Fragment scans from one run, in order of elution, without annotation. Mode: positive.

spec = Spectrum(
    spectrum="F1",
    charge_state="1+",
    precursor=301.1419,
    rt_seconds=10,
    peakList=[(68.976,0.8),(91.932,1.3),(102.092,0.8),(106.066,4.7),(158.954,0.9),(301.142,100.0)]
)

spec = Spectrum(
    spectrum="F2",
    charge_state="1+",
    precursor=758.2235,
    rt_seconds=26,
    peakList=[(73.048,29.8),(91.058,65.2),(91.932,11.1),(111.063,6.7),(149.045,28.5),(167.055,58.0),(184.074,46.5),(225.044,14.4),(234.112,7.1),(239.095,27.8),(258.104,7.8),(281.051,10.9),(285.010,7.7),(299.062,100.0),(300.064,8.6),(344.975,9.4),(359.028,46.4),(360.034,7.4),(429.087,11.6),(458.200,7.8),(503.113,28.3),(758.222,8.9)]
)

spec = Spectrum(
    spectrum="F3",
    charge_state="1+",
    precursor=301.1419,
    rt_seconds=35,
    peakList=[(59.061,1.0),(89.060,1.0),(102.092,1.1),(106.066,6.0),(301.142,100.0)]
)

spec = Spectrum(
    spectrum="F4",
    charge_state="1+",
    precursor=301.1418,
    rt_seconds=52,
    peakList=[(52.970,0.9),(91.928,1.0),(91.933,4.7),(102.092,1.3),(106.065,5.4),(111.872,1.0),(146.849,1.1),(204.916,1.0),(209.060,1.0),(245.917,1.0),(283.137,1.3),(301.142,100.0)]
)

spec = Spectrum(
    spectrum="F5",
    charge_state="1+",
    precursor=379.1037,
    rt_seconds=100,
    peakList=[(59.061,100.0),(60.056,14.3),(88.113,72.5),(89.116,3.1)]
)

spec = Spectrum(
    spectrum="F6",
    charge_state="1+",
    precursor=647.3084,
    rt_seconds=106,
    peakList=[(54.915,3.1),(59.061,6.4),(91.931,7.2),(152.071,3.6),(194.081,3.9),(210.113,60.0),(211.116,4.2),(225.102,6.4),(239.118,3.7),(267.113,24.9),(285.123,63.2),(286.125,3.4),(299.140,10.9),(372.930,3.3),(477.201,5.6),(492.534,3.6),(494.229,100.0),(494.299,3.6),(495.233,14.6),(496.241,3.6),(583.249,3.6),(647.308,51.1)]
)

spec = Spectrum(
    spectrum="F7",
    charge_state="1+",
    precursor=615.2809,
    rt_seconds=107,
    peakList=[(59.061,11.5),(91.931,3.2),(120.045,3.5),(135.081,10.5),(152.071,23.4),(165.076,3.0),(180.102,13.3),(189.102,13.7),(225.102,6.5),(267.113,10.0),(285.123,20.6),(297.124,7.7),(299.144,10.2),(374.163,3.6),(404.197,5.9),(447.192,9.4),(462.204,19.7),(463.209,13.8),(464.218,100.0),(465.221,19.0),(583.256,6.4),(615.283,13.3)]
)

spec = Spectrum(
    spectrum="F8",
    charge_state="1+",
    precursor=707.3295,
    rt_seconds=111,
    peakList=[(59.061,14.7),(91.932,3.8),(152.072,2.5),(306.881,2.3),(373.138,20.6),(388.162,16.6),(403.187,100.0),(404.192,11.4),(492.214,24.0),(508.699,2.7),(524.240,17.7),(555.258,4.5),(556.265,4.4),(611.250,4.4),(617.934,2.1)]
)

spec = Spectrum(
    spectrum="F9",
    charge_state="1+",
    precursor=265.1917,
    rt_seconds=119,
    peakList=[(71.050,24.4),(77.107,0.6),(84.081,1.1),(84.960,0.8),(91.934,2.2),(92.904,0.7),(109.101,0.8),(112.076,3.0),(116.026,3.1),(116.071,5.1),(140.844,0.7),(144.065,0.8),(149.024,11.4),(150.026,0.7),(154.123,14.6),(167.155,0.7),(170.047,1.1),(179.084,0.8),(195.150,2.9),(206.974,0.7),(219.175,4.6),(265.191,100.0)]
)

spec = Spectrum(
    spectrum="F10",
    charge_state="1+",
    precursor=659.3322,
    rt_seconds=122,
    peakList=[(95.025,10.8),(105.070,12.9),(113.035,39.8),(141.066,100.0),(245.128,18.2)]
)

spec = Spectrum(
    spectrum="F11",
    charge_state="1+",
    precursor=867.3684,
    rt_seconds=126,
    peakList=[(91.930,3.5),(437.194,11.0),(453.168,100.0),(454.170,14.3)]
)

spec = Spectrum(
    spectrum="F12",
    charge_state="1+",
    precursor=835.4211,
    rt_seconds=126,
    peakList=[(91.929,2.3),(91.934,2.2),(119.086,8.3),(125.043,2.2),(153.074,14.0),(287.147,21.2),(420.218,7.2),(421.220,100.0),(422.223,11.0),(439.232,3.2)]
)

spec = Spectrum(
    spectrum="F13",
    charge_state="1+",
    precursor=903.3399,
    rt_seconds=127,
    peakList=[(91.929,5.4),(98.976,27.5),(116.986,8.5),(124.991,14.3),(143.002,42.2),(161.012,20.3),(185.012,22.7),(203.023,5.3),(233.050,3.8),(251.059,11.1),(259.064,7.4),(277.076,14.4),(295.086,2.1),(437.195,3.8),(438.196,2.4),(453.158,14.4),(471.170,25.7),(472.175,2.2),(489.062,2.3),(489.134,100.0),(490.136,9.6)]
)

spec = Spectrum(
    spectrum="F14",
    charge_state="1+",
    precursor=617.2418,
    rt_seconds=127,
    peakList=[(202.123,13.4),(202.217,17.8),(203.037,100.0),(203.126,2.1),(203.220,2.2),(204.040,4.6)]
)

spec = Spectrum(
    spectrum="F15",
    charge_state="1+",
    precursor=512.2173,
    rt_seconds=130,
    peakList=[(55.022,4.1),(55.055,2.3),(57.071,4.8),(71.086,4.0),(83.050,39.9),(85.102,2.6),(113.000,8.8),(127.016,6.3),(165.031,13.1),(179.047,2.3),(181.026,15.3),(189.031,11.9),(195.042,100.0),(196.045,3.9),(227.047,3.4),(245.094,4.7),(313.120,9.3),(369.183,8.7),(439.128,31.0),(440.133,3.8),(495.191,99.7),(496.195,13.9)]
)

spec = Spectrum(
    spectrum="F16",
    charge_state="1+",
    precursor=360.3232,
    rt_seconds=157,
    peakList=[(59.061,100.0),(91.929,2.2),(91.934,2.6),(129.019,41.5),(163.076,2.6),(185.081,21.1),(259.154,2.2),(301.142,2.2)]
)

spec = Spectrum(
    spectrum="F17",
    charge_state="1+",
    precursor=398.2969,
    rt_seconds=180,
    peakList=[(59.061,23.3),(80.026,2.0),(91.932,12.1),(119.086,24.9),(120.089,8.6),(132.822,2.0),(133.065,3.2),(133.101,2.1),(161.825,2.3),(177.947,2.4),(191.207,2.2),(277.217,2.8),(395.019,2.2),(398.296,100.0)]
)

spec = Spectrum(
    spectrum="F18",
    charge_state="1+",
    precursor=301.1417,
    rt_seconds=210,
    peakList=[(52.919,1.0),(91.932,9.6),(100.076,1.4),(102.092,2.8),(106.066,7.3),(191.159,1.4),(301.142,100.0)]
)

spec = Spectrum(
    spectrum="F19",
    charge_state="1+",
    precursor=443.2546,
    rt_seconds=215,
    peakList=[(59.061,83.9),(85.102,2.8),(91.929,7.8),(91.934,6.4),(101.060,3.7),(299.758,2.9),(407.276,100.0),(408.280,16.2),(443.253,62.2)]
)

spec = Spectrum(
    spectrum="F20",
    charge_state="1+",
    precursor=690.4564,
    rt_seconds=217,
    peakList=[(188.084,2.4),(203.107,14.5),(259.142,2.2),(259.169,100.0),(260.173,14.0)]
)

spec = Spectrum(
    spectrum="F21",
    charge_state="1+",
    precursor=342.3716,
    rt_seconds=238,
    peakList=[(91.929,5.2),(91.934,4.7),(105.034,21.6),(163.075,19.1),(193.216,2.7),(230.249,5.0),(240.233,3.8),(301.141,45.8),(302.144,11.9),(307.313,3.5),(342.373,100.0)]
)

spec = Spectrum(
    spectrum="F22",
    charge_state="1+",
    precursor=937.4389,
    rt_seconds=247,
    peakList=[(84.052,5.0),(104.108,23.0),(154.914,4.3),(227.875,5.4),(228.057,4.5),(301.142,88.6),(389.049,5.2),(518.324,5.7),(536.987,5.4),(634.670,5.8),(659.287,100.0),(660.294,8.0)]
)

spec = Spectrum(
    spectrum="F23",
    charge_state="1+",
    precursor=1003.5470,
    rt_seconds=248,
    peakList=[(91.931,10.2),(104.107,3.3),(170.004,2.1),(294.806,2.0),(367.246,23.9),(534.571,2.2),(659.287,100.0),(660.292,19.5)]
)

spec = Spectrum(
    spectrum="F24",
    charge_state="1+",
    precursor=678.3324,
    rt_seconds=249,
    peakList=[(57.071,18.2),(83.050,24.0),(91.055,3.5),(141.070,3.6),(147.117,24.2),(151.016,4.1),(159.081,2.9),(163.015,2.7),(175.016,4.3),(227.046,4.6),(239.046,9.6),(337.024,56.2),(338.028,2.9),(393.086,26.4),(413.057,3.2),(469.117,13.0),(525.181,52.2),(526.185,6.7),(581.243,87.2),(582.246,11.5),(637.306,100.0),(638.309,18.4)]
)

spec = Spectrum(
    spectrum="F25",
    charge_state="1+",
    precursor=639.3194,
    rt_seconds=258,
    peakList=[(57.071,10.9),(71.050,8.0),(83.050,36.8),(91.931,7.6),(117.010,33.6),(147.020,15.3),(147.117,7.9),(165.031,10.9),(175.016,56.4),(181.026,34.2),(227.045,10.7),(231.079,9.1),(275.069,9.5),(313.122,7.9),(321.029,10.9),(331.131,100.0),(369.183,17.2),(377.091,25.6),(387.193,30.7),(433.155,68.4),(583.260,7.4),(639.322,96.8)]
)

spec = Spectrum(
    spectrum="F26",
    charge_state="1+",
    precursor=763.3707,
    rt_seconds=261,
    peakList=[(67.921,4.0),(91.933,6.9),(135.021,11.2),(157.002,22.2),(189.032,10.2),(263.927,5.0),(481.016,5.3),(763.372,100.0)]
)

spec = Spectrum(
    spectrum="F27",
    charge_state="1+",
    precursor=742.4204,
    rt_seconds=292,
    peakList=[(73.077,3.8),(74.097,100.0),(83.050,5.7),(91.931,17.5),(181.027,6.3),(213.178,3.5),(446.756,3.3),(613.259,4.3),(669.329,17.2)]
)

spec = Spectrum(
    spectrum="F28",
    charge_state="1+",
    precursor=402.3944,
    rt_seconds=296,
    peakList=[(59.061,12.5),(68.998,3.3),(88.076,5.0),(91.931,16.0),(102.092,4.9),(107.085,2.4),(111.008,3.5),(129.019,100.0),(139.003,21.8),(145.058,2.4),(157.013,32.8),(185.081,49.9),(213.075,4.8),(217.034,11.1),(259.154,20.3),(273.097,3.4),(340.357,17.0),(361.222,2.7),(402.395,64.4)]
)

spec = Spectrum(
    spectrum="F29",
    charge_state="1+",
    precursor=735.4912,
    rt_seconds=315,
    peakList=[(56.966,3.0),(91.934,2.9),(131.002,3.0),(184.073,8.7),(295.194,20.1),(313.205,100.0),(314.209,8.7),(331.216,48.8),(332.217,3.1),(337.207,3.6),(351.220,14.1),(355.216,3.4),(369.232,16.2),(387.242,19.2),(405.210,9.1),(607.464,10.9),(625.473,12.7),(656.173,2.6),(663.487,9.9),(699.507,10.3),(700.513,4.2),(735.481,3.9)]
)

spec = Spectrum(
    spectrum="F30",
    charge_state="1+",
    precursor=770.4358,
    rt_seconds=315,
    peakList=[(61.888,5.9),(65.002,4.6),(68.930,5.1),(88.998,23.4),(91.929,11.2),(91.934,7.1),(104.108,6.7),(104.859,5.4),(136.002,5.7),(184.074,8.7),(246.889,6.0),(301.212,70.4),(323.832,5.7),(356.115,5.8),(404.162,23.0),(464.442,6.4),(532.516,7.7),(770.436,100.0)]
)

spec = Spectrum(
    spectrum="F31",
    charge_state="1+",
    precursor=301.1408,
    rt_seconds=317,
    peakList=[(91.929,7.8),(91.934,6.6),(102.092,7.8),(106.066,21.2),(164.921,4.4),(177.223,4.8),(199.798,4.0),(253.292,3.7),(301.143,100.0)]
)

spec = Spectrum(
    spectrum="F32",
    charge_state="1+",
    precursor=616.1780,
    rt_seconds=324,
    peakList=[(52.002,1.5),(59.061,2.5),(91.929,8.1),(91.935,3.7),(225.203,1.8),(244.146,1.6),(283.233,2.1),(498.150,34.5),(499.153,2.4),(551.368,2.0),(557.165,44.5),(558.165,9.9),(616.177,100.0)]
)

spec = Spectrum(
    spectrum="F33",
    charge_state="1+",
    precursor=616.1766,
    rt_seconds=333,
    peakList=[(51.060,1.3),(59.061,2.6),(61.908,1.6),(88.112,1.2),(91.931,1.8),(123.081,1.1),(165.069,1.1),(206.928,1.1),(278.277,1.2),(339.311,1.3),(497.148,1.4),(498.151,30.4),(499.155,4.6),(550.321,1.1),(557.164,48.9),(558.166,7.6),(616.178,100.0)]
)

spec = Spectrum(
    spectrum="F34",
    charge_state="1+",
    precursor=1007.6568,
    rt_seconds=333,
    peakList=[(86.097,25.6),(91.932,31.2),(184.073,100.0),(362.026,6.1),(574.534,6.3)]
)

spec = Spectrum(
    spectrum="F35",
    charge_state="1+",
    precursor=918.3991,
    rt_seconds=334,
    peakList=[(72.909,3.2),(86.097,4.3),(86.865,3.0),(91.927,6.9),(91.934,24.2),(184.074,15.2),(473.202,3.2),(498.148,5.8),(521.139,34.7),(594.171,13.4),(638.163,14.5),(639.177,4.2),(656.169,100.0),(657.176,18.0),(739.318,3.7),(807.072,4.0)]
)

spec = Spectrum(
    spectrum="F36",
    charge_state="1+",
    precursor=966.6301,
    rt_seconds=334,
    peakList=[(184.074,3.7),(188.083,3.9),(203.107,21.4),(259.169,100.0),(260.173,11.1)]
)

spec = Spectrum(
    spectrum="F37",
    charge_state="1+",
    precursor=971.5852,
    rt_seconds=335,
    peakList=[(86.097,9.6),(91.930,11.7),(107.950,1.8),(107.956,3.5),(125.000,2.2),(175.873,1.7),(183.901,1.8),(184.074,29.9),(219.175,2.0),(259.170,2.2),(260.171,2.1),(369.204,3.2),(385.199,2.6),(402.690,2.1),(523.077,1.7),(529.278,4.1),(570.711,1.9),(632.202,1.8),(693.399,9.0),(719.410,2.3),(809.172,2.0),(971.586,100.0)]
)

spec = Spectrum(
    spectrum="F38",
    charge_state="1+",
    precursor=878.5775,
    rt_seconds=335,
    peakList=[(83.050,35.4),(91.929,6.9),(107.050,53.0),(149.060,22.5),(159.080,7.1),(163.112,100.0),(184.074,36.8),(205.123,11.2),(219.174,55.4),(415.176,67.2),(416.180,6.6),(471.239,69.0),(527.302,64.5),(563.228,12.2),(581.241,12.5),(583.365,11.9),(637.303,27.3),(675.353,13.4),(693.360,24.5),(731.418,16.7),(732.420,5.2),(749.425,15.0)]
)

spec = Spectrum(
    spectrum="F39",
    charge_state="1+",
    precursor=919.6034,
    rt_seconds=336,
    peakList=[(65.056,5.1),(76.964,7.6),(78.067,5.4),(79.048,6.0),(83.958,5.9),(86.097,25.6),(91.933,45.9),(184.074,53.4),(193.799,6.2),(321.077,7.2),(519.678,7.1),(521.140,36.7),(522.141,31.8),(595.173,10.4),(638.152,25.7),(639.166,9.7),(656.170,100.0),(657.174,89.1),(658.174,13.5)]
)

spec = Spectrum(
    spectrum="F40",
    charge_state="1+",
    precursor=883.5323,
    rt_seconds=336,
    peakList=[(91.934,5.1),(99.011,4.0),(125.000,7.4),(147.928,4.6),(184.074,55.9),(219.175,10.1),(275.343,4.3),(559.740,4.6),(746.880,5.6),(883.532,100.0)]
)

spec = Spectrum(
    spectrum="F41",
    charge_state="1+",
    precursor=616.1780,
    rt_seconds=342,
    peakList=[(54.013,1.6),(73.029,2.4),(91.934,7.3),(179.840,2.3),(314.206,2.5),(374.240,2.2),(498.150,26.5),(499.151,3.7),(547.915,2.4),(557.165,44.4),(558.163,4.0),(616.178,100.0)]
)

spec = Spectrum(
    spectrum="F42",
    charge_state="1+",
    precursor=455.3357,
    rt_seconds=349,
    peakList=[(57.071,3.4),(59.061,12.8),(71.086,4.7),(88.112,2.0),(91.931,4.3),(111.044,2.2),(134.001,2.2),(147.066,2.0),(147.117,2.3),(189.016,4.0),(285.134,2.3),(301.141,12.3),(302.145,3.2),(344.987,2.3),(413.267,100.0),(414.270,86.3),(415.273,12.0),(455.334,75.5)]
)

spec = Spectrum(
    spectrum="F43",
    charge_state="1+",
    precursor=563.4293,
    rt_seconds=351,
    peakList=[(59.061,11.5),(91.932,25.5),(103.946,4.7),(162.911,5.1),(339.251,89.3),(344.792,5.5),(563.430,100.0)]
)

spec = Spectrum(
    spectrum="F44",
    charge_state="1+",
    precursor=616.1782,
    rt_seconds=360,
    peakList=[(59.061,11.4),(91.931,12.8),(115.963,2.6),(252.738,2.8),(497.144,4.0),(498.151,26.0),(499.158,4.4),(557.163,62.3),(558.167,6.2),(565.488,3.3),(616.177,100.0)]
)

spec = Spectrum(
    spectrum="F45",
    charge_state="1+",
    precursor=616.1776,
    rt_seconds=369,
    peakList=[(59.061,6.2),(90.071,3.3),(91.932,17.2),(168.187,3.2),(481.408,3.3),(498.151,32.0),(499.157,6.4),(557.164,53.2),(558.172,6.3),(609.725,3.9),(616.178,100.0)]
)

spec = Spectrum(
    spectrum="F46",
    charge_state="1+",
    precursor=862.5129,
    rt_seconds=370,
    peakList=[(86.097,28.7),(90.121,3.3),(91.932,18.4),(94.925,3.3),(109.023,3.1),(125.000,13.9),(184.074,100.0),(228.767,3.2),(342.666,3.4),(392.892,4.0),(471.767,4.1)]
)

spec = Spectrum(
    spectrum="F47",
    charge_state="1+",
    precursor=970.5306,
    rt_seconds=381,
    peakList=[(86.097,21.7),(91.931,3.6),(125.000,10.2),(184.074,100.0),(185.078,6.0),(970.527,12.2)]
)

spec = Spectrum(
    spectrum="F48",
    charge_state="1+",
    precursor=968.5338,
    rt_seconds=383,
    peakList=[(80.938,3.5),(86.097,22.0),(91.931,4.6),(125.001,14.2),(184.074,100.0),(190.995,3.8),(284.071,4.3),(332.228,4.1),(968.526,20.7)]
)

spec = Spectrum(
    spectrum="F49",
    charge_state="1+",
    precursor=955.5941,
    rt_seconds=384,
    peakList=[(70.876,2.0),(86.097,9.6),(91.933,17.6),(116.886,2.4),(125.000,2.3),(161.895,2.3),(184.074,51.7),(185.077,2.7),(219.174,3.1),(289.342,2.5),(319.376,2.3),(369.203,3.7),(369.250,2.3),(378.954,2.7),(518.621,2.3),(677.406,6.5),(779.537,2.8),(955.593,100.0)]
)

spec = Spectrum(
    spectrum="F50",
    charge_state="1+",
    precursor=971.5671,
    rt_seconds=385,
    peakList=[(86.097,22.8),(91.928,5.7),(91.933,18.0),(125.000,17.4),(130.019,4.1),(184.074,100.0),(185.076,6.8),(230.268,4.3),(273.905,4.4),(291.895,5.6),(451.724,4.6),(549.658,5.2),(699.100,5.2),(971.561,86.2)]
)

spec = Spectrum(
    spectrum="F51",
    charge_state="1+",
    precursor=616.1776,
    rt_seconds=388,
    peakList=[(59.061,3.5),(91.930,24.2),(498.150,23.9),(557.164,54.3),(616.178,100.0)]
)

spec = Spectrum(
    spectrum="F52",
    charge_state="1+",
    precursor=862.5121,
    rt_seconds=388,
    peakList=[(60.082,2.6),(86.097,15.4),(91.929,5.8),(125.000,7.6),(184.074,100.0),(862.515,12.1)]
)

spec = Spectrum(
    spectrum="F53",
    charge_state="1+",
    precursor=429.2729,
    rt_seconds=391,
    peakList=[(57.041,2.0),(59.061,24.3),(66.934,2.4),(79.899,2.3),(82.947,2.3),(88.113,4.6),(90.978,4.4),(91.929,4.9),(91.934,4.2),(114.981,4.9),(132.007,71.4),(132.991,58.8),(150.018,11.5),(151.002,3.2),(156.007,27.0),(173.033,100.0),(174.018,10.9),(191.044,35.9),(197.903,2.4),(290.229,2.6),(425.909,3.0),(429.275,46.2)]
)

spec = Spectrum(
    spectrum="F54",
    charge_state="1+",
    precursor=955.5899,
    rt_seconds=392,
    peakList=[(86.097,13.3),(91.931,3.2),(125.000,5.9),(184.074,46.3),(185.078,2.5),(219.175,7.0),(259.170,2.6),(260.173,1.1),(301.179,4.8),(369.207,7.4),(427.246,2.7),(443.240,2.5),(473.256,1.3),(677.403,5.8),(703.420,3.3),(899.526,1.1),(955.591,100.0)]
)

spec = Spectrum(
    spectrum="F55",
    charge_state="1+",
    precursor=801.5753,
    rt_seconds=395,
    peakList=[(56.966,2.1),(112.991,2.2),(149.012,3.2),(184.074,2.4),(323.225,30.4),(324.229,2.3),(341.236,100.0),(342.240,9.6),(359.247,35.9),(360.250,2.8),(364.252,3.0),(397.262,9.4),(415.273,8.5),(443.268,42.1),(444.273,7.0),(663.526,3.8),(681.532,3.4),(755.577,4.6)]
)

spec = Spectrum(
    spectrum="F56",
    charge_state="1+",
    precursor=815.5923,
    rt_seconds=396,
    peakList=[(86.097,4.6),(184.074,19.9),(323.225,24.9),(341.236,100.0),(342.241,11.0),(359.247,41.1),(397.264,5.0),(415.273,7.2),(457.284,53.9),(458.288,7.9)]
)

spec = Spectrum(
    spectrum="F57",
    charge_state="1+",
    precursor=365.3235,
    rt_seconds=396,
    peakList=[(63.042,0.6),(81.053,3.3),(88.113,2.4),(91.930,4.2),(99.063,12.3),(251.853,0.5),(291.287,0.9),(365.324,100.0)]
)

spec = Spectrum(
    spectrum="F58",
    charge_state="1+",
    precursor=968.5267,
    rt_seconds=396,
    peakList=[(86.097,22.8),(125.000,12.3),(184.074,100.0),(185.078,5.1),(968.534,15.0)]
)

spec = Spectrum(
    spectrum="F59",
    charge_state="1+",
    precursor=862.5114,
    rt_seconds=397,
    peakList=[(60.082,2.9),(86.097,18.1),(91.932,5.1),(125.000,8.3),(184.074,100.0),(862.510,15.3)]
)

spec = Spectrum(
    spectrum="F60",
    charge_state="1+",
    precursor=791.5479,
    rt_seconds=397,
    peakList=[(56.966,2.2),(86.097,3.2),(131.002,2.9),(149.012,3.0),(184.074,20.7),(323.225,27.7),(324.230,2.1),(341.236,100.0),(342.240,8.5),(359.247,34.7),(360.252,2.5),(397.262,8.6),(415.273,13.0),(433.238,6.8),(663.524,6.8),(681.535,7.5),(755.571,10.8),(756.573,3.0),(791.549,4.4)]
)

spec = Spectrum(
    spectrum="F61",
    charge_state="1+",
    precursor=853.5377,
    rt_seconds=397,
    peakList=[(86.097,2.7),(91.933,3.2),(131.002,9.1),(149.012,13.6),(184.074,28.6),(228.969,26.7),(246.979,36.9),(323.225,6.6),(341.236,34.0),(342.242,2.5),(359.246,11.5),(495.231,100.0),(496.235,15.3),(513.244,2.2),(853.539,5.8)]
)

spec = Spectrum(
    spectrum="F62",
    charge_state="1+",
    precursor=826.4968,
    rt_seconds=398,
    peakList=[(86.097,8.5),(88.998,22.8),(91.931,5.1),(95.883,4.7),(112.859,3.9),(182.231,4.5),(183.945,4.8),(184.074,64.5),(329.243,100.0),(432.191,33.4),(450.203,6.6),(476.221,6.9),(574.909,5.2),(720.508,6.6),(753.474,7.5),(770.963,4.9),(826.499,81.4)]
)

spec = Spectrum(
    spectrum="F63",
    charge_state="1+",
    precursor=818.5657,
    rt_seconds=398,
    peakList=[(86.097,2.3),(91.933,6.4),(149.012,3.8),(184.073,14.6),(193.998,3.0),(323.226,21.7),(324.229,2.7),(333.874,2.1),(341.237,100.0),(342.241,15.5),(343.242,2.3),(359.248,41.0),(360.251,7.2),(383.284,2.5),(397.265,8.8),(458.288,3.9),(459.292,2.5),(460.258,62.6),(461.265,3.5),(478.271,2.3),(501.284,2.8),(638.898,2.9)]
)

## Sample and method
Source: Homo sapiens
Mass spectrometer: Q-Exactive
Preparation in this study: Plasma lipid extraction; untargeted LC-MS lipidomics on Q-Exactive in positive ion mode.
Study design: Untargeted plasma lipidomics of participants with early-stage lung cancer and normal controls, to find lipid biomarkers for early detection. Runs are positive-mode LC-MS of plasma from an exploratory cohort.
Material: plasma
Clinical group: early-stage lung cancer
Method: positive mode LC-MS, Q-Exactive
Study: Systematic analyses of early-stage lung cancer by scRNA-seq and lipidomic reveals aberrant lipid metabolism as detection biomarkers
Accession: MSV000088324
